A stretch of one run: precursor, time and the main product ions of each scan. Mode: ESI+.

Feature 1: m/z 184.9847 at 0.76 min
mass = [160.9703, 143.9581, 142.9581, 161.9686, 179.9792, 114.9566, 97.9660, 115.9634, 116.9709, 159.9694, 113.9620, 140.9962, 145.9530, 117.9790];
h = [100, 91, 72, 62, 48, 42, 38, 34, 33, 30, 24, 23, 21, 19];

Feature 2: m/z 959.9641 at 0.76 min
mass = [959.9653, 840.5323, 363.8023, 199.0670, 264.8810, 323.9131, 805.4652, 944.8440, 905.4990, 704.5673, 713.9650, 715.5063, 222.8535, 509.7176];
h = [100, 31, 27, 27, 26, 25, 25, 25, 23, 23, 23, 23, 22, 22];

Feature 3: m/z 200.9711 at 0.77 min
mass = [128.9531, 177.9790, 158.9598, 176.9675, 133.9914, 159.9697, 141.9353, 173.0085, 141.0927, 146.9640, 179.0025, 122.9592, 181.0785, 141.9572];
h = [100, 97, 95, 76, 75, 75, 69, 65, 62, 59, 56, 55, 55, 54];

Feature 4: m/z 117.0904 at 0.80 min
mass = [76.4192, 98.9539, 96.4407];
h = [100, 80, 64];

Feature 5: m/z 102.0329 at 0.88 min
mass = [79.0164, 97.0292, 96.8726, 88.0204, 90.0225, 88.0957];
h = [100, 97, 93, 88, 64, 33];

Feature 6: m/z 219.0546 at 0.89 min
mass = [154.0742, 209.0674, 108.8918, 189.0480, 142.9571, 185.9827, 183.1387, 155.0990, 201.1874, 202.1840, 133.0311, 194.9511];
h = [100, 59, 55, 44, 39, 39, 36, 35, 35, 31, 24, 18];

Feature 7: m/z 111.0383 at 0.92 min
mass = [79.0158, 74.9749, 98.0286, 77.9983, 111.0370, 90.0056, 87.0034, 99.0073];
h = [100, 64, 64, 56, 48, 47, 41, 41];

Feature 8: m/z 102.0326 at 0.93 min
mass = [79.0163, 88.0226, 97.0173];
h = [100, 99, 95];

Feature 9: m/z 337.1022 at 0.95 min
mass = [337.0991, 151.0992, 157.0829, 144.0978, 287.1435, 142.9736, 297.0132, 291.1188, 331.2164, 254.0636, 319.2849, 219.0499, 293.2087];
h = [100, 66, 50, 46, 43, 37, 37, 31, 28, 27, 26, 21, 21];

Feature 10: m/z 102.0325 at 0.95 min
mass = [79.0164, 88.0218, 97.0291, 85.0272, 97.0996];
h = [100, 76, 57, 50, 16];

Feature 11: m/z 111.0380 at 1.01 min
mass = [97.0293, 87.0018, 88.0025];
h = [100, 89, 84];

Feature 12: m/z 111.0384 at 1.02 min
mass = [99.0090, 87.0021, 96.0019, 89.0143, 91.0269, 97.0261, 96.0467];
h = [100, 83, 83, 77, 69, 65, 16];

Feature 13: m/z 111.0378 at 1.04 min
mass = [98.5121, 90.5240, 99.5295, 108.5394, 79.0155, 100.0067, 107.5186, 96.0194, 80.4668];
h = [100, 73, 64, 39, 36, 32, 28, 25, 12];

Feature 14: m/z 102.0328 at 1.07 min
mass = [99.5287, 90.4871, 88.0211, 97.0268, 96.5402, 90.6195, 99.4072, 90.5249, 79.1384, 96.6125, 98.8273, 79.7941];
h = [100, 43, 38, 35, 31, 20, 16, 15, 14, 11, 11, 9];

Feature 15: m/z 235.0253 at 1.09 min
mass = [207.0288, 235.0265, 191.0566, 146.9758, 219.0551, 130.9754, 148.9879, 208.0404, 147.0385, 171.0370, 76.0528, 213.0481, 176.9581, 161.9645];
h = [100, 89, 77, 68, 62, 40, 39, 32, 31, 30, 28, 27, 25, 21];

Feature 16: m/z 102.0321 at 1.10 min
mass = [88.0238, 79.0154, 97.0272, 91.0268];
h = [100, 57, 51, 43];

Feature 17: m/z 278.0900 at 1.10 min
mass = [191.0575, 237.0627, 219.0536, 224.9950, 241.0741, 278.0901, 238.0648, 157.0496, 190.9991, 226.9255, 173.0527, 147.0530, 235.0255, 236.0263];
h = [100, 87, 77, 72, 67, 64, 58, 54, 53, 51, 50, 48, 48, 46];

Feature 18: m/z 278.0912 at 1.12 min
mass = [219.0579, 191.0573, 148.9879, 219.1117, 213.0771, 129.0666, 105.0693, 226.0070, 180.0844, 238.0708, 175.1459, 209.0163, 237.0724, 173.0448];
h = [100, 58, 46, 45, 45, 44, 39, 39, 36, 35, 34, 32, 32, 31];

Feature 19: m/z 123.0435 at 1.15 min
mass = [123.0472, 88.0229, 79.0174, 100.0316, 111.0348, 97.9124, 102.0308];
h = [100, 97, 94, 72, 64, 19, 16];

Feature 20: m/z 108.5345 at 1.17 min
mass = [90.9491, 97.5155, 98.5133, 100.2296];
h = [100, 81, 64, 11];

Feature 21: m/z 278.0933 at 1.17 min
mass = [219.0498, 237.0632, 209.0683, 95.0517, 238.0649, 191.0550, 178.9445, 191.0816, 171.0267, 181.9971, 203.1491, 211.0189, 250.9364, 218.0097];
h = [100, 65, 58, 44, 33, 32, 32, 29, 28, 25, 25, 23, 23, 21];

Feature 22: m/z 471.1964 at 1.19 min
mass = [337.1037, 226.0073, 338.1013, 157.0833, 164.9205, 335.0959, 413.9771, 354.0138, 246.8936, 355.0319, 340.2688, 358.2080, 469.2508, 446.0067];
h = [100, 35, 35, 32, 25, 25, 25, 24, 23, 22, 22, 21, 21, 19];

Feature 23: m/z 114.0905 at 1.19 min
mass = [114.0898, 103.8766];
h = [100, 42];

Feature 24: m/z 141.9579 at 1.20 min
mass = [125.0956, 97.0626, 111.0412, 124.0328];
h = [100, 42, 39, 13];

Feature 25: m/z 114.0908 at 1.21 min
mass = [114.0898, 114.0528, 113.9637, 114.1505];
h = [100, 21, 16, 6];

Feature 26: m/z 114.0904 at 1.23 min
mass = [114.0903, 96.9587];
h = [100, 19];

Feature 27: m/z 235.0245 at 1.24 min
mass = [207.0343, 173.0579, 219.0512, 100.0743, 189.0468, 233.0396, 187.0006, 189.0150, 191.0540, 209.1573, 219.9984, 201.1619];
h = [100, 60, 54, 34, 32, 30, 26, 26, 23, 23, 8, 6];

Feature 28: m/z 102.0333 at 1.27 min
mass = [88.0217, 84.9587, 79.0217, 97.0301, 100.1320];
h = [100, 54, 48, 38, 26];

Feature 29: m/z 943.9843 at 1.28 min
mass = [157.0859, 617.1015, 348.9409, 211.0968, 438.0358, 552.9282, 881.7033, 525.1217, 572.8171, 473.0175, 678.9622, 606.9749, 825.8867, 452.9015];
h = [100, 80, 69, 67, 64, 64, 63, 55, 53, 52, 50, 47, 47, 45];

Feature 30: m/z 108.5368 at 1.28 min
mass = [98.5108, 105.0347, 98.6298, 90.9472];
h = [100, 40, 36, 27];

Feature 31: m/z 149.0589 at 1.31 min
mass = [114.0422, 96.0389, 129.0148, 87.0279, 119.0252, 117.0446, 105.0388];
h = [100, 49, 41, 38, 38, 37, 28];

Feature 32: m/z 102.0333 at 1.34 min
mass = [88.0207, 97.0282, 79.0163, 90.8866];
h = [100, 49, 25, 11];

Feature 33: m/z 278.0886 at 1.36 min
mass = [237.0630, 219.0531, 161.0122, 157.0456, 233.1300, 238.0649, 191.9703, 181.9757];
h = [100, 79, 70, 52, 50, 46, 18, 16];

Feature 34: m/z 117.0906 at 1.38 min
mass = [117.0554, 117.0919, 116.9586];
h = [100, 96, 84];

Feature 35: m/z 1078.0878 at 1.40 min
mass = [157.0831, 158.0880, 851.0484, 310.8482, 709.0751, 159.0831, 765.2928, 620.8954, 798.6576, 1029.7462, 274.8806, 160.8407, 352.9596, 902.2468];
h = [100, 14, 8, 8, 8, 7, 7, 6, 6, 6, 5, 5, 5, 4];

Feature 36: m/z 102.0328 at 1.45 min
mass = [88.0210, 97.0312, 79.0270];
h = [100, 59, 43];

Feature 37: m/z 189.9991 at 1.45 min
mass = [125.9843, 167.9781, 126.9555, 111.0412, 149.9846, 166.9803, 131.9579, 147.0517, 147.0338, 147.9488, 171.0033, 169.1469];
h = [100, 62, 54, 48, 48, 46, 45, 45, 43, 43, 24, 14];

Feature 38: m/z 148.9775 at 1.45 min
mass = [115.0081, 78.0194, 117.0424, 130.9641, 132.0013, 112.9557, 129.9717, 105.0531];
h = [100, 95, 86, 86, 83, 67, 52, 34];

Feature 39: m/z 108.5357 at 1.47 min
mass = [87.0001, 90.9435, 90.9567];
h = [100, 90, 34];

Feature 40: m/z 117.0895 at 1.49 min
mass = [117.0915, 96.0291, 88.5366, 105.0388];
h = [100, 97, 83, 80];

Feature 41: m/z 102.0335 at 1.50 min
mass = [79.0170, 88.0230, 78.9934, 97.0288, 91.0288];
h = [100, 86, 53, 36, 21];

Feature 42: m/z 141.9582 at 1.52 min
mass = [82.0240, 102.0288, 132.1497, 111.0348];
h = [100, 98, 79, 54];

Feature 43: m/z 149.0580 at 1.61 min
mass = [87.0446, 146.0351, 105.0373, 132.0995, 114.0422, 132.0058, 87.0242, 133.0151, 105.0653];
h = [100, 44, 44, 42, 41, 37, 35, 28, 8];

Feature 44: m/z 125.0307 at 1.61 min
mass = [125.0311, 111.0412, 88.9299, 90.0150];
h = [100, 70, 53, 15];

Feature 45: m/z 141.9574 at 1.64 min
mass = [82.0276, 100.0306, 117.9626, 100.9533, 114.0846];
h = [100, 73, 58, 46, 40];

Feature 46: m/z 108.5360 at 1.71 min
mass = [96.0019, 87.0057, 98.8629, 96.1227, 98.9598];
h = [100, 70, 43, 38, 14];

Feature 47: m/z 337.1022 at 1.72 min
mass = [337.0998, 273.1171, 303.2263, 315.1425, 264.0465, 253.0824, 319.2780, 314.1397, 331.2311, 271.0965, 256.9778, 151.0871, 289.9094, 169.0978];
h = [100, 37, 34, 33, 31, 31, 29, 26, 26, 25, 24, 22, 22, 20];

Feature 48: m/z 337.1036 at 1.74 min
mass = [337.1015, 193.0845, 223.0906, 277.1394, 135.0034, 150.9233, 189.1298, 282.8879, 274.1195, 293.1747, 319.2281, 261.0988, 200.9899, 284.0225];
h = [100, 35, 34, 32, 30, 26, 22, 21, 19, 18, 17, 17, 16, 14];

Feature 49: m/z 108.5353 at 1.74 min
mass = [98.5109, 96.0077, 89.5079, 99.1952];
h = [100, 69, 33, 16];

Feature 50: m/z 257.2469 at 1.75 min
mass = [189.1271, 178.0413, 224.1519, 183.1789, 239.1979, 139.1088, 239.1426, 103.1322, 142.0931, 88.9711];
h = [100, 89, 73, 60, 52, 48, 29, 26, 22, 14];

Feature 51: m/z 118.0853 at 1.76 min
mass = [118.0841, 94.0349, 108.0738];
h = [100, 16, 8];

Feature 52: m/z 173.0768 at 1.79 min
mass = [173.0798, 155.1088, 87.0409, 150.0089, 158.0892];
h = [100, 67, 42, 30, 5];

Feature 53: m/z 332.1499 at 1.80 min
mass = [205.8185, 149.0595, 131.9761, 217.0685, 260.9641, 115.0742, 105.9352, 271.1620, 303.1813, 321.1635, 152.0612, 305.0708];
h = [100, 89, 35, 28, 27, 23, 20, 19, 18, 16, 12, 11];

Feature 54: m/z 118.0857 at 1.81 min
mass = [118.0857, 118.1073, 117.0553, 116.9822];
h = [100, 44, 42, 15];

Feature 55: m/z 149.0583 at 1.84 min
mass = [149.0560, 133.0174, 130.0057, 145.9630, 145.9246];
h = [100, 98, 62, 39, 32];

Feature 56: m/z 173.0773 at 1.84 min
mass = [173.0778, 140.5358, 150.0138, 102.4812];
h = [100, 48, 33, 24];

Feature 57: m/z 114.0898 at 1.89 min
mass = [114.0889, 97.0292, 81.0224];
h = [100, 38, 34];

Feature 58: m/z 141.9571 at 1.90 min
mass = [111.0391, 95.0498, 82.0258, 123.0825, 119.0122, 119.0664];
h = [100, 96, 91, 56, 51, 12];

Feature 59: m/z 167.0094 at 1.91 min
mass = [137.8456, 116.9650, 125.9843, 151.0968];
h = [100, 78, 77, 58];

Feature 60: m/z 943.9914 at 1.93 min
mass = [943.9921, 509.8815, 692.1680, 573.1218, 646.7700, 371.1302, 821.7329, 581.0879, 591.8189, 646.3101, 848.0467, 246.8934, 620.9448, 914.5778];
h = [100, 11, 10, 10, 9, 9, 9, 9, 9, 8, 8, 8, 7, 5];

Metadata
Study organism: Homo sapiens
MS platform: maXis
Study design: Personal beauty products brought in by volunteers were analysed by LC-MS/MS to catalogue ingredients that later appear on skin. The products were sampled before the study (T0) and when volunteers returned to their normal routine (weeks 7-9). Each run is one product from one volunteer.
This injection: method: UPLC-Q-TOF maXis positive mode; material: personal beauty product
Project: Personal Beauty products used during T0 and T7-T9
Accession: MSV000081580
